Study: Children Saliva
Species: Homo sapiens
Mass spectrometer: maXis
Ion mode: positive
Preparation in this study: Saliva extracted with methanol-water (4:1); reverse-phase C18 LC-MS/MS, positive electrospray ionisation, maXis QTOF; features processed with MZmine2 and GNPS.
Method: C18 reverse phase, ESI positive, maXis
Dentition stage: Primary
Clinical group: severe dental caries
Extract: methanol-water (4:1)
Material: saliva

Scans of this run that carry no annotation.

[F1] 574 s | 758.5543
[425.202]=100
[239.003]=100
[509.299]=86
[758.565]=78
[423.187]=66
[224.995]=61
[270.993]=52
[339.091]=48
[258.030]=46
[369.055]=46
[238.970]=42
[659.475]=41
[677.509]=41
[678.479]=41
[408.181]=39
[283.034]=39
[323.100]=39
[427.194]=35

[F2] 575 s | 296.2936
[254.282]=100
[170.187]=84
[133.072]=53

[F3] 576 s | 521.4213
[459.955]=100
[183.219]=89
[481.790]=82
[300.065]=79
[270.299]=67
[518.371]=54
[416.422]=50
[519.118]=47
[503.462]=46
[270.324]=46
[199.144]=42
[461.415]=37
[461.318]=34

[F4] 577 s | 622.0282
[622.028]=100
[600.778]=9
[620.463]=7
[311.942]=7
[272.932]=7
[309.968]=6
[310.007]=6
[540.000]=6
[618.688]=5
[351.950]=5
[373.960]=5
[413.988]=5
[555.438]=4
[214.996]=4
[274.934]=4
[541.024]=4
[619.608]=4
[399.132]=4

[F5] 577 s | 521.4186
[521.417]=100
[149.007]=11
[519.320]=8
[479.707]=6
[519.384]=5
[322.142]=4
[504.092]=3
[519.427]=1

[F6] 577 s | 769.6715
[769.679]=100
[179.996]=21
[229.010]=17
[194.997]=16
[281.103]=13
[179.000]=12
[164.989]=12
[215.985]=9
[450.296]=9
[162.971]=7
[206.009]=7
[519.384]=7
[678.546]=7
[249.083]=7
[197.011]=6
[609.402]=6
[678.480]=6
[435.310]=6

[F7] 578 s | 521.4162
[521.414]=100
[225.034]=13
[519.545]=9

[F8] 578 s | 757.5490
[757.545]=100
[509.295]=65
[239.002]=48
[678.482]=43
[255.006]=41
[238.966]=39
[593.383]=37
[677.492]=34
[323.091]=33
[425.201]=30
[510.297]=30
[339.094]=26
[133.098]=25
[281.045]=25
[356.086]=23
[741.498]=22
[268.974]=22
[340.057]=22

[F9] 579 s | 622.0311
[622.024]=100
[228.968]=12
[185.983]=11
[475.992]=9
[227.920]=9
[242.222]=8
[413.976]=7
[455.984]=7
[228.008]=7
[289.951]=7
[226.996]=7
[353.956]=7
[267.998]=6
[393.964]=6
[352.939]=6
[557.999]=4
[331.956]=4

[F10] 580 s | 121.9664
[121.966]=100
[103.955]=24

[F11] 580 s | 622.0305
[622.030]=100
[231.910]=14
[558.037]=12
[207.983]=9
[540.009]=9
[602.024]=9
[109.092]=9
[427.383]=9
[393.967]=9
[186.960]=8
[243.950]=8
[619.639]=7
[576.061]=7
[475.993]=7
[538.024]=6
[351.965]=6
[245.929]=5
[620.002]=3

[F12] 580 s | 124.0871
[124.088]=100
[105.953]=2

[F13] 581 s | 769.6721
[769.677]=100
[179.005]=27
[194.996]=22
[179.998]=11
[197.007]=9
[419.262]=9
[164.990]=8
[204.999]=8
[253.020]=8
[647.461]=8
[123.093]=7
[223.163]=7
[425.201]=7
[283.085]=6
[604.485]=5
[437.282]=5
[501.384]=5
[621.386]=5

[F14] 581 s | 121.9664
[121.964]=100
[103.955]=14
[100.946]=5
[103.989]=5

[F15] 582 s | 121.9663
[121.966]=100
[103.954]=6

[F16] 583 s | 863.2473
[863.247]=100
[271.991]=46
[411.244]=38
[289.233]=28
[400.863]=27
[859.880]=25
[566.423]=21
[860.216]=17
[728.397]=11

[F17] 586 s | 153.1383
[153.139]=100
[152.113]=24
[152.085]=18
[153.108]=17

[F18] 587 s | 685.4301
[685.437]=100
[442.452]=2
[665.459]=2
[497.269]=2
[374.078]=2
[328.083]=2
[643.484]=2
[629.380]=2
[117.085]=2
[677.128]=1
[441.198]=1
[683.733]=1
[677.721]=1
[664.212]=1
[675.687]=1

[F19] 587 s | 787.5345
[124.087]=100
[663.455]=27
[125.083]=18
[551.331]=17
[664.456]=16
[495.270]=11
[123.091]=11
[439.206]=10
[607.393]=9
[496.266]=6
[552.325]=6
[383.141]=5
[787.530]=5
[608.386]=4
[327.082]=4
[609.403]=4
[126.103]=4
[665.469]=3

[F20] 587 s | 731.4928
[731.488]=100
[686.444]=31
[663.452]=26
[687.458]=25
[607.391]=14
[495.270]=12
[688.454]=12
[496.279]=11
[440.202]=10
[439.209]=6
[552.316]=6
[664.455]=6
[552.349]=6
[608.394]=5
[551.326]=5
[664.491]=5
[665.446]=5
[327.076]=5

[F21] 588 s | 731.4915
[731.484]=100
[687.446]=51
[686.433]=46
[439.199]=26
[688.433]=23
[664.456]=20
[663.455]=20
[495.258]=19
[383.138]=18
[551.325]=18
[607.378]=18
[252.048]=12
[496.295]=11
[591.216]=10
[334.965]=9
[327.077]=8
[647.412]=8
[592.205]=7

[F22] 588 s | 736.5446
[736.537]=100
[733.497]=73
[664.467]=61
[734.488]=58
[663.438]=41
[495.260]=23
[608.381]=23
[648.429]=22
[439.201]=22
[732.470]=22
[733.587]=22
[440.217]=21
[627.952]=20
[440.188]=18
[497.259]=17
[609.415]=16
[688.542]=15
[734.533]=15

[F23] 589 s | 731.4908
[731.489]=100
[687.434]=18
[686.437]=16
[495.263]=13
[439.204]=12
[688.441]=11
[663.453]=10
[551.340]=8
[664.458]=8
[496.275]=6
[687.494]=6
[608.388]=5
[513.341]=4
[727.412]=4
[495.301]=4
[328.074]=3
[665.467]=3
[239.007]=3

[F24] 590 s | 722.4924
[663.452]=100
[495.265]=93
[551.328]=87
[439.203]=69
[607.390]=59
[496.266]=36
[664.459]=35
[383.137]=32
[552.332]=30
[608.396]=30
[327.082]=28
[685.438]=23
[440.217]=13
[384.141]=8
[665.458]=7
[251.046]=6
[609.402]=6
[328.079]=5

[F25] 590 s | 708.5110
[663.451]=100
[708.509]=92
[495.262]=87
[439.205]=65
[664.456]=48
[551.327]=46
[607.397]=30
[383.139]=25
[552.335]=22
[608.390]=19
[440.210]=17
[496.278]=16
[609.394]=13
[327.080]=12
[384.138]=11
[251.048]=10
[328.084]=9
[665.454]=8

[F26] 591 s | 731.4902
[731.493]=100
[663.452]=29
[686.424]=26
[687.470]=23
[439.217]=18
[688.471]=18
[371.351]=16
[284.296]=15
[551.318]=12
[607.386]=11
[601.482]=10
[665.447]=9
[729.519]=9
[327.074]=8
[495.268]=8
[686.476]=8
[693.531]=7
[441.189]=7

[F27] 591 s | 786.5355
[124.088]=100
[663.451]=48
[125.082]=39
[664.459]=36
[495.264]=35
[123.092]=13
[607.389]=13
[439.207]=12
[552.326]=11
[551.335]=11
[327.082]=8
[609.395]=5
[496.278]=5
[179.005]=5
[251.040]=5
[264.270]=4
[665.459]=4
[496.250]=4

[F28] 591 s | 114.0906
[114.090]=100
[113.073]=37
[114.111]=36
[114.046]=17

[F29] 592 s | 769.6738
[769.671]=100
[179.003]=41
[101.070]=28
[110.072]=25
[194.993]=25
[109.071]=18
[210.985]=15
[767.390]=12
[266.071]=12
[473.325]=11
[180.006]=11
[600.330]=11
[109.095]=10
[178.961]=10
[283.083]=9
[281.111]=9
[663.494]=9
[179.179]=9

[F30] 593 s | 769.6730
[769.678]=100
[228.997]=17
[178.998]=14
[180.997]=13
[194.995]=11
[199.001]=11
[213.007]=11
[197.008]=10
[607.343]=8
[250.069]=8
[766.830]=7
[417.262]=7
[99.938]=6
[206.013]=6
[200.987]=6
[353.263]=6
[164.983]=6
[214.983]=6

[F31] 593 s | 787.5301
[124.086]=100
[127.084]=52
[533.383]=41
[123.093]=35
[785.597]=35
[784.662]=32
[179.998]=28
[783.523]=28
[664.457]=27
[495.269]=26
[162.968]=24
[768.596]=19
[315.176]=18
[477.208]=18
[257.195]=17
[701.564]=17
[230.991]=16
[607.395]=16

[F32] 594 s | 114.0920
[114.089]=100
[113.072]=29

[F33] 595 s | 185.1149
[185.116]=100
[162.992]=27
[163.984]=15

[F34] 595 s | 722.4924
[663.448]=100
[439.198]=49
[664.453]=44
[607.402]=30
[233.171]=25
[163.153]=24
[720.534]=22
[551.324]=20
[495.265]=19
[685.370]=19
[664.498]=19
[720.692]=17
[635.473]=17
[383.141]=17
[684.619]=16
[665.447]=15
[277.137]=14
[718.713]=11

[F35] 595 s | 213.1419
[213.142]=100
[111.043]=22
[170.184]=17
[153.869]=15
[199.996]=14
[170.144]=13
[97.100]=11
[147.001]=9

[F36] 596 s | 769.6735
[769.669]=100
[178.998]=25
[164.985]=15
[180.987]=11
[194.992]=10
[766.696]=9
[767.824]=7
[212.992]=6
[768.015]=5
[228.962]=5
[238.999]=5
[765.260]=5
[290.106]=4
[192.985]=4
[669.534]=4
[180.020]=4
[216.984]=4
[409.174]=4

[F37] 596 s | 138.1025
[138.105]=100
[98.094]=28

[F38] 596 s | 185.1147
[185.114]=100
[161.967]=11
[162.988]=9
[139.985]=9
[143.959]=9
[169.074]=8
[173.982]=6

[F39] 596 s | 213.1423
[213.142]=100
[197.114]=10
[195.135]=8
[128.144]=7
[148.972]=6
[174.011]=6
[149.977]=6
[97.103]=6
[179.095]=6
[160.074]=5
[185.116]=5
[195.211]=4
[174.989]=4
[196.086]=3
[129.047]=3

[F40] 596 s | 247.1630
[124.087]=100
[247.166]=52
[189.115]=17
[125.088]=13
[162.904]=7
[230.132]=7
[165.111]=6
[203.116]=6
[206.147]=6
[186.046]=5
[162.078]=3
[184.206]=3

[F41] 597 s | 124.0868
[124.087]=100
[105.955]=2

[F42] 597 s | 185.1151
[143.957]=100
[161.971]=78
[117.979]=64
[185.115]=54
[179.977]=39
[99.970]=30
[127.973]=27
[100.968]=23
[116.973]=19
[126.968]=16
[114.957]=15
[163.964]=14
[144.959]=13
[139.986]=12
[145.952]=10
[160.977]=10
[115.965]=10
[132.969]=10

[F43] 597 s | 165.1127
[165.112]=100
[125.082]=27
[148.086]=24
[145.080]=10
[147.088]=9
[149.067]=8
[145.956]=5
[142.966]=4

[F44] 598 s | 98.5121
[87.004]=100
[96.011]=26
[88.003]=25
[77.999]=18
[82.998]=10
[97.008]=9
[89.002]=5
[83.016]=4
[90.947]=4
[90.005]=3
[89.966]=3

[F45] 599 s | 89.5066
[87.004]=100
[77.999]=24
[88.006]=14
[83.000]=5
[86.005]=4

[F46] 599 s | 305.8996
[282.884]=100
[264.874]=49
[208.878]=37
[172.861]=33
[200.865]=32
[246.863]=31
[281.870]=26
[203.018]=22
[281.832]=19
[217.861]=19
[226.017]=19
[235.870]=18
[253.883]=18
[156.974]=17
[173.868]=17
[107.088]=15
[270.008]=15
[223.870]=14

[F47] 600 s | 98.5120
[87.004]=100
[77.999]=31
[88.004]=20
[97.011]=13
[90.005]=13
[78.998]=12
[82.998]=10
[86.010]=9
[96.010]=7
[89.005]=5
[88.930]=4
[87.096]=3
[90.953]=3
[82.945]=2
[87.075]=2

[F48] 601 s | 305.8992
[276.896]=100
[258.884]=66
[253.883]=64
[263.862]=54
[217.859]=53
[235.872]=52
[281.880]=49
[246.862]=42
[254.882]=40
[173.876]=37
[283.873]=36
[277.902]=35
[264.873]=33
[282.881]=32
[268.894]=29
[226.888]=27
[215.899]=27
[289.799]=26
